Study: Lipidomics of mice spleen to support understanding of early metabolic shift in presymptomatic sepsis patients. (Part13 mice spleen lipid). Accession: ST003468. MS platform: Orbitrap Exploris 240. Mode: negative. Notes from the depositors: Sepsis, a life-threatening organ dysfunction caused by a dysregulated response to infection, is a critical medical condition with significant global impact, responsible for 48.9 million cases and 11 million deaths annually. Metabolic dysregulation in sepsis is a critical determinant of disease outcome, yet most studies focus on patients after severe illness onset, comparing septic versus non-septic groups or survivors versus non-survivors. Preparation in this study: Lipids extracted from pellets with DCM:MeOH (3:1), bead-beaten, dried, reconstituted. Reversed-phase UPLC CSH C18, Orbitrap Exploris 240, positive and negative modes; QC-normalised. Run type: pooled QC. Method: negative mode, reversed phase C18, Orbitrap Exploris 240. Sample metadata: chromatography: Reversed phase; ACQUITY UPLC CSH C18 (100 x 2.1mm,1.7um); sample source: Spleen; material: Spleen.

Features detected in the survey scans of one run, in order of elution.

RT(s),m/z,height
439,945.202,3.1e5
439,297.047,2.4e6
439,371.066,1.8e6
439,445.084,5.9e5
439,373.045,3.7e5
439,867.190,3.5e5
439,299.043,3.5e5
440,223.028,3.2e6
440,1027.230,1.2e6
440,977.132,6.2e5
440,298.047,5.1e5
440,387.097,3.5e5
441,978.132,6.8e5
441,878.215,1.3e6
441,957.120,3.2e5
441,299.026,3.1e5
442,889.250,9.2e5
442,871.184,4.0e5
442,878.524,3.4e5
443,894.547,1.9e6
443,979.132,4.1e5
443,988.168,3.8e5
443,956.517,1.0e6
443,816.531,6.1e5
443,1024.504,5.2e5
443,962.534,4.3e5
443,830.494,3.9e5
444,880.123,6.3e5
444,493.242,3.9e5
444,760.513,3.3e5
445,877.124,1.5e6
445,967.174,9.6e5
445,911.570,4.1e5
445,980.133,3.5e5
445,902.113,3.0e5
445,221.025,6.0e5
446,210.950,7.1e5
446,256.955,6.4e5
446,299.002,3.3e5
448,746.512,1.6e6
448,1043.172,5.1e5
448,607.138,3.7e5
448,720.496,3.2e5
449,966.102,6.2e5
449,912.029,4.8e5
451,747.516,1.7e6
451,859.184,1.4e6
451,960.049,1.3e6
451,930.114,9.6e5
451,952.180,8.1e5
451,920.082,7.1e5
451,972.081,4.9e5
451,945.081,3.6e5
452,936.103,3.2e6
452,968.088,1.2e6
452,959.054,1.1e6
452,958.053,9.4e5
452,953.051,8.2e5
452,955.050,7.1e5
452,920.561,5.8e5
452,946.156,5.6e5
452,944.022,4.9e5
452,942.021,4.4e5
452,1001.094,3.2e5
452,880.152,3.0e5
452,983.537,3.0e5
452,203.087,1.2e6
452,856.133,4.1e5
453,748.520,9.0e5
453,811.127,8.8e5
453,892.173,8.4e5
453,971.079,8.0e5
453,983.090,6.5e5
453,889.108,4.1e5
454,671.100,2.1e6
454,653.087,2.0e6
454,749.579,1.3e6
454,745.207,1.1e6
454,952.051,1.0e6
454,861.548,9.8e5
454,963.085,8.5e5
454,982.088,6.0e5
454,567.087,5.7e5
454,956.053,5.0e5
454,745.250,4.8e5
454,856.511,4.4e5
454,858.187,3.3e5
454,201.071,3.3e5
454,745.067,1.4e6
454,955.122,1.3e6
454,929.070,5.5e5
454,568.089,4.0e5
454,918.206,3.8e5
455,861.182,1.1e6
455,853.134,5.9e5
455,521.083,5.5e5
455,203.074,5.0e5
455,813.126,4.2e5
455,921.565,3.8e5
456,860.184,1.1e6
456,954.050,8.4e5
456,1067.113,3.4e5
456,954.122,1.6e6
456,953.122,1.3e6
456,962.082,1.2e6
456,744.209,1.2e6
456,957.119,5.4e5
456,580.495,5.0e5
456,203.082,4.7e5
456,657.066,4.3e5
456,982.534,4.1e5
456,887.109,3.1e5
457,744.562,1.2e6
457,731.104,8.1e5
457,832.511,6.2e5
458,894.481,3.6e5
458,656.069,3.2e5
459,805.569,9.7e5
459,968.174,5.8e5
459,834.565,3.8e5
459,1068.493,3.1e5
460,685.150,1.2e6
460,878.122,7.5e5
460,877.120,7.0e5
460,969.173,7.0e5
460,879.119,7.0e5
460,373.045,4.7e5
460,854.522,3.5e5
460,792.531,7.2e5
460,1000.504,6.3e5
460,1015.088,4.3e5
460,1013.088,3.5e5
461,757.191,2.3e6
461,932.517,1.3e6
461,642.107,7.5e5
461,967.174,7.3e5
461,938.534,5.5e5
461,668.216,5.2e5
461,857.124,5.0e5
461,669.214,4.4e5
461,828.196,3.2e5
461,1062.475,3.1e5
462,505.051,2.3e6
462,870.547,1.9e6
462,445.084,1.8e6
462,829.193,1.4e6
462,952.096,1.2e6
462,900.119,1.2e6
462,641.105,1.1e6
462,880.119,3.9e5
462,863.163,3.9e5
462,850.082,3.4e5
462,669.064,3.3e5
462,916.165,7.4e5
462,954.096,6.9e5
462,847.086,5.9e5
462,819.549,3.3e5
462,993.487,3.2e5
463,798.164,7.7e5
464,884.053,2.3e6
464,820.188,2.1e6
464,836.543,1.7e6
464,890.090,5.7e5
464,849.083,5.4e5
464,942.068,4.7e5
465,882.055,1.9e6
465,688.492,3.5e5
467,249.978,2.8e6
467,235.926,2.1e6
467,976.131,1.2e6
467,239.949,1.2e6
467,907.106,1.2e6
467,968.098,1.1e6
467,225.897,9.9e5
467,966.103,8.7e5
467,215.868,5.5e5
467,221.025,5.4e5
467,205.988,5.0e5
467,231.932,3.5e5
467,217.865,3.4e5
467,229.921,3.4e5
467,899.079,3.3e5
467,915.090,3.0e5
468,219.845,4.3e5
469,842.034,5.4e5
470,862.092,2.6e6
470,854.061,2.5e6
470,852.063,2.2e6
470,844.032,7.4e5
471,912.074,3.4e5
471,872.119,1.0e6
471,958.062,4.7e5
472,874.118,5.1e5
472,1020.016,4.3e5
473,1008.148,1.9e6
473,922.076,1.5e6
473,1010.141,1.1e6
473,815.176,1.0e6
473,940.164,7.9e5
473,896.187,7.6e5
